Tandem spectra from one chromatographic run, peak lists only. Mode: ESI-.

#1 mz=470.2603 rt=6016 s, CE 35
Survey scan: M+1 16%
426.350:100 452.358:31 451.376:26 455.297:12 454.407:11 453.358:5 424.446:4

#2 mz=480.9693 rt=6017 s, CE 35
281.101:100 463.421:86 331.062:75 434.351:74 169.014:60 449.305:42 435.454:41 453.381:29 219.029:26 437.464:24 479.312:20 419.401:18 462.405:16 464.993:14 444.126:10 229.142:9 311.275:9 255.283:8 387.108:8 327.333:7 268.934:6 230.955:6 233.252:6 323.311:6 409.272:6 480.964:5 265.140:5 450.698:5 440.261:5 461.321:4 376.232:4 397.064:4 274.144:4 466.420:4 442.167:4 354.816:3

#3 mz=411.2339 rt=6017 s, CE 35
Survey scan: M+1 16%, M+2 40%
339.328:100 393.357:53 392.398:52 391.444:28 357.247:26 395.319:24 367.325:23 390.327:17 351.410:9 285.029:8 327.349:6 368.859:6 375.306:6 353.305:5 355.084:4 215.163:4 263.019:4 349.300:4

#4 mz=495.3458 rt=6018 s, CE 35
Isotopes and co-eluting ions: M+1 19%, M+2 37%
431.110:100 479.284:10 451.519:7 478.431:7 449.362:5 476.954:5 459.412:4 480.374:4

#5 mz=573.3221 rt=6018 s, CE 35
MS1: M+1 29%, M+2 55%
519.444:100 555.381:5

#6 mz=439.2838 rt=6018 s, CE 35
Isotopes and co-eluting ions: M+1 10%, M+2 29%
423.287:100 395.089:57 397.284:49 379.397:27 351.363:22 353.104:14 405.305:13 387.435:11 401.296:11 301.163:11 275.309:10 378.334:8 413.857:8 399.354:7 285.298:7 403.442:7 215.276:6 411.438:6 241.282:6 396.321:6 251.997:6 258.836:6 282.159:5 209.046:5 406.218:5 355.143:5 297.106:4 257.314:4 426.203:4 217.061:3 157.119:3 407.050:3 313.261:3 333.653:3

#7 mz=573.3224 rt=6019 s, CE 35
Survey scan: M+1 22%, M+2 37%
519.529:100 529.126:8 555.417:4

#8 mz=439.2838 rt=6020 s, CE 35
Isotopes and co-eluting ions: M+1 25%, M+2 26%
423.287:100 405.306:72 397.373:63 413.484:38 395.258:37 367.132:34 381.438:23 336.357:21 403.285:18 379.389:17 347.334:14 423.910:12 338.339:12 369.173:12 265.282:12 315.141:12 386.943:11 281.216:10 385.005:10 436.828:9 331.289:9 394.009:9 272.935:9 350.929:9 383.451:8 215.131:7 178.900:6 437.531:6 422.359:6 219.041:6 285.050:6 195.251:6 354.873:5 157.052:5 220.106:5 311.263:5

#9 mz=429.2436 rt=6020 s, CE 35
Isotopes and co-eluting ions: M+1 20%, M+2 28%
341.378:100 411.343:98 385.320:52 339.260:33 367.192:22 412.356:19 386.467:19 301.156:17 323.205:17 393.000:15 354.736:14 257.300:11 402.133:10 357.334:10 409.099:10 178.988:9 332.791:8 382.671:7 175.944:7 371.317:6 197.209:6 414.336:6 160.868:6 343.241:5 219.245:5 375.339:4 352.989:4 291.150:4 208.989:4 383.474:3 206.172:3 399.173:3 343.984:3

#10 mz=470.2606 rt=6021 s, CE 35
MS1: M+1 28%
426.299:100 451.326:26 452.381:18 453.374:9 396.369:3 427.180:3

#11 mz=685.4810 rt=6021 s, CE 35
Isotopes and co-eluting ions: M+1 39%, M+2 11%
279.345:100 423.375:11 639.227:6 667.630:5 647.443:4 668.532:3 649.446:3 625.683:3

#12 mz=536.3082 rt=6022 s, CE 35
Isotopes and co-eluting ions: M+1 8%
519.371:100 517.495:83 476.507:68 518.600:63 500.574:62 491.257:55 521.456:48 499.442:47 498.472:46 474.297:43 509.181:36 272.193:35 490.207:35 492.459:34 514.312:30 281.191:29 338.329:28 467.684:28 504.785:25 462.276:23 310.762:23 245.908:23 433.295:19 503.297:18 392.259:18 410.008:17 481.678:16 371.239:16 282.001:15 214.031:15 447.505:13 244.826:13 378.101:11 319.397:10 434.653:10 478.408:10

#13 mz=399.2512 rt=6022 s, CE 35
381.348:100 354.956:45 343.228:42 337.148:35 345.068:32 327.263:30 253.299:26 352.764:25 315.111:24 325.341:22 363.247:20 323.201:18 215.244:15 382.372:10 217.033:9 267.029:8 292.294:8 361.039:8 331.406:7 273.232:7 328.171:6 357.319:6 299.241:6 380.411:6 364.138:6 313.039:5 367.121:5 197.083:5 378.950:5 371.298:5 178.086:4 351.703:4 341.195:4 349.329:4 391.323:4 224.944:4

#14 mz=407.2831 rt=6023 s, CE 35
389.376:100

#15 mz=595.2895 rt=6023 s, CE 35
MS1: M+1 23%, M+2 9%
315.210:100 240.963:58 577.596:53 279.273:39 223.026:36 531.133:29 576.851:22 540.921:18 579.554:17 551.576:16 550.815:16 549.424:14 340.006:11 541.551:11 539.218:8 356.410:7 535.684:7 521.570:7 515.350:6 559.504:6 365.088:6 295.173:6 580.341:6 344.165:6 567.506:6 556.901:6 532.698:6 578.580:6 258.267:6 333.105:5 525.227:5 562.182:5 534.729:5 441.225:5 341.148:5 527.416:4

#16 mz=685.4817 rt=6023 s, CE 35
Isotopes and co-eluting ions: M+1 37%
423.372:100 639.123:54 668.349:31 641.534:28 667.497:25 649.588:24 647.513:23 648.760:22 297.334:18 643.184:16 537.459:15 214.924:14 605.371:11 448.934:10 529.998:10 463.466:10 430.858:10 631.366:9 523.501:9 354.016:9 534.691:9 503.305:9 210.144:9 415.286:9 583.270:8 347.237:8 307.188:8 625.383:7 676.186:7 555.305:7 599.496:7 464.351:6 642.512:6 669.298:6 549.338:6 499.446:6

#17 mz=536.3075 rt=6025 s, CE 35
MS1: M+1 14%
521.486:100 518.438:67 519.677:66 498.436:52 492.469:44 520.670:37 490.458:35 517.536:34 493.845:29 468.702:25 516.147:23 409.337:22 500.533:21 396.471:18 265.208:18 476.377:18 324.239:17 499.596:16 326.283:12 479.311:12 370.160:11 467.469:11 293.168:11 522.162:11 482.238:10 322.187:10 364.143:9 458.296:9 166.010:9 286.897:9 227.003:9 432.321:9 464.852:8 505.680:8 474.567:8 455.360:8

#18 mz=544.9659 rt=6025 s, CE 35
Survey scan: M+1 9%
482.118:100 481.237:16 501.443:14 491.318:10 500.344:9 527.410:7 502.338:7 492.667:5 474.202:4 499.168:3

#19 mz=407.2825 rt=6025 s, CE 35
389.422:100

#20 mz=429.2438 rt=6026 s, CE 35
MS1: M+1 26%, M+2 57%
411.369:100 339.379:54 385.157:49 410.716:21 341.239:20 373.411:16 357.208:15 377.430:14 387.303:13 408.847:12 401.424:10 323.319:10 391.472:10 179.014:8 383.206:8 353.289:7 395.470:7 210.975:7 384.322:7 172.848:6 345.338:6 319.679:6 315.368:6 392.843:5 281.242:5 161.032:4 356.310:4 371.074:4 309.035:4 412.191:4 158.983:4 192.776:3 221.087:3 300.143:3 277.088:3 288.139:3

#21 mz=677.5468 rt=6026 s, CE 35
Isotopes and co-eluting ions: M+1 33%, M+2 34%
633.274:100 659.479:82 631.126:48 623.789:36 615.744:35 521.554:34 459.406:30 589.594:25 641.387:22 555.339:19 427.215:19 645.429:18 593.235:18 385.405:17 448.405:16 634.107:16 475.722:15 405.455:15 531.547:15 205.000:15 537.710:15 477.556:12 523.045:12 323.272:12 497.559:11 563.080:10 367.423:10 660.637:10 433.174:9 237.110:9 491.497:9 417.482:9 337.208:9 639.880:8 561.602:8 317.104:8

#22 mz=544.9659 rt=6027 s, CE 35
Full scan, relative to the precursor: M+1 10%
482.025:100 501.351:12 502.317:9 480.942:9 527.647:8 500.421:8 528.679:4 491.392:3

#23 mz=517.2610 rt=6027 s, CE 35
463.410:100 498.708:29 499.482:23 389.390:10 475.464:10 431.443:8 488.794:7 458.395:6 473.328:6 471.542:6 481.724:6 500.553:5 502.806:5 445.363:5 454.338:4 335.169:4 425.051:3

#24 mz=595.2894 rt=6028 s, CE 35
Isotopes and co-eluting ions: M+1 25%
315.132:100 577.462:56 578.488:32 541.393:30 241.099:30 579.523:16 551.731:16 531.256:13 551.084:12 223.110:11 549.591:11 576.553:10 535.538:9 507.812:9 401.424:8 494.009:7 548.531:7 339.296:7 559.344:6 545.337:6 505.481:6 557.328:5 242.277:5 523.471:5 340.106:4 365.324:4 552.364:4 333.080:4 413.452:4 536.352:4 561.584:4 263.186:4 385.234:3 397.282:3 448.312:3 327.362:3

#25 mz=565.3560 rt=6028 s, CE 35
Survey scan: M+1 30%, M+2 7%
519.679:100 269.103:94 270.233:76 271.096:71 547.078:70 521.487:61 433.214:44 534.896:36 537.687:35 529.298:33 453.135:24 517.380:22 547.728:22 535.842:21 336.687:21 407.259:20 312.956:19 503.106:19 475.412:19 234.841:18 520.758:18 293.860:17 523.434:16 545.642:16 497.455:16 275.164:15 265.087:15 468.414:14 438.454:13 437.349:13 506.211:13 231.035:12 463.922:12 504.167:12 233.029:11 283.260:11

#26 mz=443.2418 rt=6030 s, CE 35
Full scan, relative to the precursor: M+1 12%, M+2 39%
407.402:100 387.422:81 399.441:52 353.401:47 425.391:36 397.222:28 381.173:19 382.749:18 369.419:16 335.288:16 355.259:14 398.290:11 405.932:11 304.196:11 368.151:9 371.453:8 193.200:8 243.245:8 259.323:7 390.393:7 287.256:7 320.071:7 139.140:6 248.980:6 319.115:6 336.981:5 313.292:5 241.186:5 323.271:5 289.312:5 422.774:4 400.395:4 357.293:4 437.086:4 385.072:4 428.346:4

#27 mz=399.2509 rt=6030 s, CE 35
381.081:100 343.368:47 355.367:43 381.753:40 345.172:30 353.332:28 325.381:27 315.071:24 339.352:21 362.992:12 337.404:12 305.308:11 370.225:11 344.033:11 255.191:10 327.654:8 365.229:7 283.216:6 226.997:6 245.161:5 271.210:5 352.399:5 357.234:5 261.116:4 291.030:4 180.038:4 328.300:4 290.155:4 341.274:3

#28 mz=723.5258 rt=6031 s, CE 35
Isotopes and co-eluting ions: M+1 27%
387.427:100 685.307:20 706.439:20 705.598:20 661.789:20 651.479:18 639.221:16 624.631:16 252.948:15 688.878:15 569.732:14 686.777:14 614.745:13 668.684:13 647.111:13 679.643:13 687.534:12 583.957:11 704.883:11 393.299:11 297.207:10 465.457:10 483.424:9 391.194:9 680.691:9 659.240:8 567.425:8 589.735:8 691.304:8 467.514:8 576.990:7 695.594:7 247.058:6 309.268:6 667.612:5 401.216:5

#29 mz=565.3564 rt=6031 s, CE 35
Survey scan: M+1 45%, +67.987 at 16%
521.291:100 270.092:74 269.105:71 271.003:70 547.479:49 381.078:34 503.463:34 537.505:28 433.246:23 397.143:23 357.252:22 431.902:22 549.545:22 548.448:21 377.266:20 519.896:19 352.312:19 283.763:18 550.332:14 371.169:14 535.131:14 382.149:13 476.656:12 465.557:12 282.995:12 355.357:12 339.169:12 511.351:11 518.929:11 522.015:10 531.556:10 467.744:9 480.510:9 529.544:8 505.470:8 429.078:7

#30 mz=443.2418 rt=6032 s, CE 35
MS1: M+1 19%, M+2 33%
407.367:100 387.306:81 399.480:73 425.172:64 415.291:26 335.037:23 389.477:18 355.280:14 352.761:12 397.246:11 382.424:11 327.366:10 398.328:10 269.289:10 347.318:9 377.745:9 293.263:8 406.225:8 414.162:8 277.051:7 315.393:7 401.097:6 259.171:6 337.302:6 426.744:6 151.068:6 301.182:6 234.102:5 384.121:5 273.186:5 124.882:5 291.091:5 294.251:4 326.727:4 411.394:4 425.903:4

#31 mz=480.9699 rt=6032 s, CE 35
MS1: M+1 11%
331.081:100 281.041:95 435.293:69 168.966:67 219.050:43 463.358:39 437.423:32 332.063:31 299.328:17 282.033:16 450.327:15 464.435:13 449.331:12 436.330:11 438.461:9 231.037:7 170.020:6 453.270:5 297.262:4 408.261:4 180.787:4 407.423:4 424.421:4 441.149:4 466.166:3 419.103:3 357.365:3 445.938:3 262.159:3

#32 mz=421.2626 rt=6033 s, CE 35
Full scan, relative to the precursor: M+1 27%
403.334:100 377.243:21 389.361:21 349.083:20 375.095:19 243.203:18 347.243:16 392.393:14 267.047:13 333.374:10 307.309:9 292.855:8 179.919:7 339.386:7 405.422:7 252.245:7 280.196:5 134.949:5 155.048:4 250.995:4 319.936:4 240.217:4 303.093:4 211.190:4 346.374:4 259.183:4 415.333:4 220.969:3 379.804:3

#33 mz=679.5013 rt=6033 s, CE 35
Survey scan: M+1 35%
271.245:100 635.322:47 661.431:33 643.398:23 633.200:14 634.251:7 605.847:7 514.682:5 648.522:5 527.664:5 625.513:5 353.394:5 595.284:4 658.956:4 521.425:4 656.289:4 253.227:4 465.220:4 619.510:4 589.749:3 651.519:3 585.535:3 559.271:3 447.475:3

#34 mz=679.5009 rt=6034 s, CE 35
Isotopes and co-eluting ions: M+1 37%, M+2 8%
635.294:100 643.610:56 617.716:43 225.239:40 661.546:39 633.416:35 641.107:31 357.161:20 507.371:19 361.241:18 595.642:16 331.346:14 599.552:14 613.574:13 607.451:13 333.050:12 496.509:11 662.158:11 611.333:10 428.964:10 625.499:10 660.729:10 538.194:9 649.737:9 485.392:9 258.063:9 586.565:9 515.296:9 546.463:8 385.336:8 355.240:8 591.106:8 525.442:8 501.872:8 489.372:8 231.243:7

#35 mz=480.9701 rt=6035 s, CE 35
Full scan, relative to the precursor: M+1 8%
280.978:100 331.089:92 168.987:69 435.392:33 218.964:25 464.567:12 230.926:11 463.490:11 332.067:10 437.430:9 450.160:8 282.075:8 449.150:5 466.326:5 422.434:4 271.280:4 436.518:4

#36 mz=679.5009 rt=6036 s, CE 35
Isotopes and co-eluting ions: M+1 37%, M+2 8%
271.340:100 272.321:66 338.152:33 661.710:32 634.490:29 644.599:28 662.537:24 636.326:19 547.778:19 482.429:13 626.169:13 421.904:11 648.585:10 637.471:8 530.896:8 436.389:7 557.749:7 533.388:7 377.453:7 558.623:6 620.046:5 394.253:5 584.104:4 447.271:4 535.095:4 501.879:4 404.435:4 471.375:4 597.456:4 573.495:4 582.658:4 296.360:4 440.260:4 596.619:4 448.210:4 522.449:3

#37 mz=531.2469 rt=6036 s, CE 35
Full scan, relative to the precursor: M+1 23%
496.171:100 514.317:41 513.547:39 381.103:24 341.272:22 486.764:22 243.018:21 412.832:14 512.783:13 481.467:12 355.026:12 243.958:12 225.037:11 233.113:10 336.113:10 493.681:9 257.934:8 477.471:8 487.651:8 501.484:8 497.527:8 495.243:7 488.744:7 267.114:6 329.219:6 480.483:6 297.255:5 209.158:5 429.368:5 515.294:5 425.143:5 383.467:4 442.394:4 499.524:4 312.874:4 268.890:4

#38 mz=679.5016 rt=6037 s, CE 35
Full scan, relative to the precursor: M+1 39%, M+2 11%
271.309:100 661.739:22 272.183:17 643.757:16 644.554:15 347.385:13 636.414:12 338.358:11 633.024:11 618.549:8 649.884:7 447.420:7 634.354:7 663.616:6 475.299:6 595.857:6 606.174:6 622.660:5 612.186:5 639.330:4 584.740:4 662.510:4 506.264:4 470.305:4 331.695:4 512.802:4 424.361:4 349.218:3

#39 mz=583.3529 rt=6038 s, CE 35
565.578:100 527.393:44 529.464:40 541.652:37 537.460:36 547.475:20 567.520:20 521.447:20 509.481:19 523.271:16 429.344:16 568.423:15 503.574:15 539.417:14 413.274:12 545.004:12 371.023:11 455.519:11 490.341:11 456.466:11 538.131:9 479.254:9 444.438:9 559.830:9 243.202:8 233.140:8 271.286:8 342.343:8 382.470:7 575.278:7 331.305:7 564.369:7 389.274:6 493.574:6 225.047:6 533.242:6

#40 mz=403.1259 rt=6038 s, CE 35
323.236:100 321.227:20 385.315:11 384.399:9 289.253:8 387.479:7 220.997:4

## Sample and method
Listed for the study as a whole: Petroselinum crispum, blank sample
MS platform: LTQ-FT (Thermo Fisher Scientific)
This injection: cultivar: Paramount; tissue: root; organism: Petroselinum crispum; treatment: cultivation shelf grown
Data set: LC-MS analysis of parsley
